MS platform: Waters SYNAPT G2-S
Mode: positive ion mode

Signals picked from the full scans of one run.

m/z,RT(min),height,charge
214.915,24.65,2.7e2,-
262.853,24.67,2.8e2,-
115.956,24.67,3.3e2,-
102.012,24.70,2.2e2,-
139.986,24.71,3.5e2,-
142.964,24.71,2.6e2,-
319.949,24.71,2.3e2,-
136.060,24.72,2.1e2,-
115.956,24.73,2.9e2,-
293.852,24.74,2.5e2,-
133.928,24.74,2.9e2,-
125.985,24.76,3.3e2,-
115.956,24.78,2.8e2,-
72.937,24.78,2.2e2,-
171.146,24.79,2.8e2,-
104.008,24.80,4.1e2,-
98.961,24.80,3.0e2,-
194.114,24.81,2.7e2,-
214.915,24.81,2.4e2,-
194.114,24.84,2.4e2,-
72.937,24.84,2.5e2,-
156.076,24.86,2.5e2,-
262.854,24.86,2.2e2,-
171.147,24.86,3.3e2,-
133.928,24.92,2.1e2,-
230.887,24.95,2.3e2,-
277.442,24.95,2.8e2,-
131.950,24.97,2.5e2,-
72.937,24.98,2.6e2,-
